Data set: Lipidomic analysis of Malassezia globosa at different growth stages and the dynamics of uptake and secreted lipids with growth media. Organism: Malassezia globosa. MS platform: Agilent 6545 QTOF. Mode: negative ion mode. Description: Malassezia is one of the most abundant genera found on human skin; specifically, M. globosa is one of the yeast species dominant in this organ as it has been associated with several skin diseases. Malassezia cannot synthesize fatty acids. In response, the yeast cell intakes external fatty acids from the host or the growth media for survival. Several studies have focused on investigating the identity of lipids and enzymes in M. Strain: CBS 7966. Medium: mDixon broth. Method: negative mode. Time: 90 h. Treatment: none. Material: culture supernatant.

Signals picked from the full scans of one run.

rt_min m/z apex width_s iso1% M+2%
8.00 148.008 9.4e2 3 - -
8.01 231.015 1.0e3 4 - -
8.01 726.648 9.2e2 13 - -
8.02 132.013 1.5e3 14 - -
8.05 168.836 1.5e3 5 - -
8.07 219.028 1.7e3 3 - -
8.08 174.024 1.5e3 13 - -
8.12 709.152 1.1e3 11 - -
8.13 232.013 1.8e3 5 - -
8.13 207.010 9.5e2 4 - -
8.13 245.029 9.3e2 4 - -
8.13 248.025 2.2e3 11 - -
8.13 146.012 1.5e3 13 - -
8.13 128.998 1.4e3 9 - -
8.19 217.035 9.3e2 19 - -
8.20 156.014 1.9e3 2 - -
8.22 136.862 1.6e3 2 - -
8.22 147.009 2.1e3 4 - -
8.23 235.023 1.2e3 26 - -
8.23 186.007 1.9e3 10 - -
8.27 132.014 1.5e3 3 - -
8.29 161.005 1.2e3 2 - -
8.30 231.012 1.2e3 5 - -
8.31 143.901 1.5e3 2 - -
8.31 230.015 1.1e3 11 - -
8.32 246.028 1.9e3 3 - -
8.32 129.021 2.1e3 4 - -
8.35 186.007 2.3e3 4 - -
8.35 115.921 1.6e3 5 - -
8.35 465.343 9.7e2 14 - -
8.35 103.002 1.4e3 6 - -
8.35 234.026 1.2e3 4 - -
8.35 107.025 9.2e2 4 - -
8.36 708.523 1.4e3 4 69 -
8.38 159.023 9.2e2 3 - -
8.39 190.019 1.3e3 5 - -
8.40 148.008 1.1e3 4 - -
8.40 130.041 9.6e2 3 - -
8.41 247.023 1.3e3 4 - -
8.41 275.019 1.1e3 2 - -
8.43 203.034 9.4e2 3 - -
8.44 245.030 1.0e3 7 - -
8.45 231.012 1.1e3 4 - -
8.45 221.024 9.2e2 8 - -
8.46 176.020 1.1e3 3 - -
8.47 234.027 1.0e3 9 - -
8.48 263.035 1.1e3 3 - -
8.48 220.027 1.1e3 5 - -
8.49 132.923 1.2e3 3 - -
8.49 218.032 1.4e3 15 - -
8.49 159.022 9.4e2 9 - -
8.50 116.026 1.0e3 2 - -
8.50 131.024 9.5e2 2 - -
8.53 105.017 1.7e3 4 - -
8.54 149.004 1.2e3 8 - -
8.54 206.015 1.0e3 37 - -
8.54 489.314 9.1e2 5 - -
8.54 247.028 1.1e3 3 - -
8.56 249.021 1.7e3 24 - -
8.58 125.900 1.3e3 4 - -
8.59 174.828 9.1e2 13 - -
8.60 207.010 1.1e3 9 - -
8.61 274.022 1.1e3 2 - -
8.62 176.020 9.0e2 3 - -
8.63 261.043 9.5e2 3 - -
8.64 485.318 9.2e2 7 - -
8.66 115.921 1.4e3 6 - -
8.66 109.041 1.2e3 3 - -
8.66 262.038 1.2e3 2 - -
8.67 182.989 1.8e3 7 - -
8.67 311.170 1.8e3 8 - -
8.68 417.323 1.9e3 4 33 -
8.68 479.359 1.7e3 3 36 -
8.68 239.060 1.5e3 3 - -
8.68 443.282 2.4e3 4 44 28
8.68 313.078 1.7e3 2 - -
8.68 459.328 1.6e3 4 48 -
8.68 223.029 1.5e3 2 - -
8.68 470.281 1.5e3 5 - -
8.68 459.278 1.2e3 6 - -
8.69 487.290 2.1e3 2 36 -
8.69 471.278 1.7e3 6 - -
8.69 661.442 2.2e3 2 50 -
8.69 119.025 1.3e3 7 - -
8.69 415.270 1.0e3 5 - -
8.70 486.293 2.0e3 5 - -
8.71 442.285 1.6e3 4 - -
8.71 265.149 9.5e2 3 - -
8.72 148.008 9.5e2 2 - -
8.73 129.021 1.6e3 4 - -
8.75 231.012 9.9e2 9 - -
8.76 220.029 9.1e2 3 - -
8.77 103.002 1.5e3 8 - -
8.78 104.998 1.3e3 8 - -
8.79 247.024 1.6e3 9 - -
8.79 489.317 9.7e2 5 - -
8.80 175.021 1.7e3 6 - -
8.80 246.027 1.4e3 8 - -
8.81 232.014 1.7e3 3 - -
8.81 734.536 1.0e3 3 58 -
8.81 230.015 1.0e3 7 - -
8.82 710.540 1.3e3 3 42 -
8.84 684.523 1.0e3 5 58 -
8.84 115.921 1.9e3 10 - -
8.85 645.513 1.3e3 4 - -
8.85 255.234 9.5e2 5 - -
8.86 309.281 1.9e3 4 - -
8.86 239.060 1.6e3 4 - -
8.86 480.362 1.2e3 4 - -
8.86 460.334 9.9e2 4 - -
8.86 313.079 1.9e3 4 29 25
8.87 311.170 2.4e3 4 - -
8.87 284.269 1.3e3 6 - -
8.87 265.149 9.3e2 7 - -
8.88 459.325 1.5e3 6 - -
8.88 223.029 2.0e3 4 - -
8.88 139.007 1.3e3 5 - -
8.89 339.202 1.7e3 8 - -
8.89 293.179 1.5e3 9 - -
8.90 132.923 1.2e3 5 - -
8.90 488.330 9.7e2 2 - -
8.91 451.294 1.5e3 8 39 -
8.91 559.329 9.6e2 7 - -
8.92 531.317 1.3e3 8 - -
8.94 116.929 9.5e2 3 - -
8.95 247.023 1.4e3 3 - -
8.96 105.018 1.3e3 9 - -
8.96 174.025 1.4e3 3 - -
8.96 161.005 1.4e3 2 - -
8.97 516.325 1.4e3 6 - -
8.97 148.008 1.1e3 3 - -
8.97 174.828 9.4e2 3 - -
8.97 185.010 9.1e2 6 - -
8.99 530.320 1.1e3 4 - -
8.99 671.529 9.1e2 4 - -
9.00 247.025 1.5e3 6 - -
9.00 234.027 1.3e3 3 - -
9.00 207.011 1.1e3 4 - -
9.00 186.007 2.0e3 17 - -
9.01 107.025 9.8e2 4 - -
9.02 104.997 1.3e3 3 - -
9.04 235.023 1.4e3 2 - -
9.04 128.999 1.1e3 10 - -
9.05 232.013 2.3e3 6 - -
9.05 161.009 1.0e3 3 - -
9.06 189.023 1.0e3 3 - -
9.07 218.031 1.7e3 6 - -
9.09 173.027 1.1e3 2 - -
9.09 217.035 1.0e3 4 - -
9.09 149.004 1.3e3 2 - -
9.10 109.041 1.4e3 5 - -
9.10 173.010 1.1e3 2 - -
9.10 311.297 1.2e3 4 - -
9.11 429.286 1.5e3 21 - -
9.11 456.302 1.0e3 1 - -
9.12 246.027 1.6e3 3 - -
9.12 105.017 1.6e3 3 - -
9.12 428.289 1.0e3 6 - -
9.19 169.834 1.2e3 2 - -
9.19 461.313 1.1e3 3 - -
9.19 784.172 1.4e3 14 40 -
9.19 177.017 1.1e3 7 - -
9.20 123.902 2.1e3 8 - -
9.20 105.017 1.5e3 2 - -
9.21 159.022 9.7e2 12 - -
9.22 206.014 1.0e3 7 - -
9.22 155.018 9.8e2 5 - -
9.22 245.028 9.8e2 2 - -
9.22 113.003 2.1e3 2 - -
9.22 231.012 1.4e3 6 - -
9.23 116.928 1.0e3 6 - -
9.23 783.171 1.9e3 13 - -
9.23 132.013 1.8e3 15 - -
9.24 785.172 1.1e3 5 - -
9.25 811.185 9.3e2 6 - -
9.30 737.185 1.1e3 5 - -
9.33 104.997 1.3e3 5 - -
9.34 112.007 1.7e3 2 - -
9.34 103.001 1.7e3 5 - -
9.34 262.038 1.1e3 4 - -
9.37 219.029 1.5e3 16 - -
9.37 669.511 1.1e3 4 - -
9.37 245.030 9.4e2 4 - -
9.39 149.004 1.3e3 2 - -
9.40 172.830 1.5e3 15 - -
9.41 220.029 1.1e3 5 - -
9.42 146.012 1.6e3 5 - -
9.42 193.012 1.1e3 5 - -
9.43 230.014 1.1e3 5 - -
9.43 119.026 9.5e2 2 - -
9.45 262.038 9.0e2 3 - -
9.45 128.999 1.4e3 12 - -
9.46 235.024 1.0e3 3 - -
9.47 116.025 9.2e2 7 - -
9.47 247.023 1.7e3 2 - -
9.47 230.014 1.1e3 2 - -
9.48 136.863 1.4e3 7 - -
9.49 246.024 9.6e2 3 - -
9.49 159.021 1.1e3 7 - -
9.50 231.012 1.3e3 6 - -
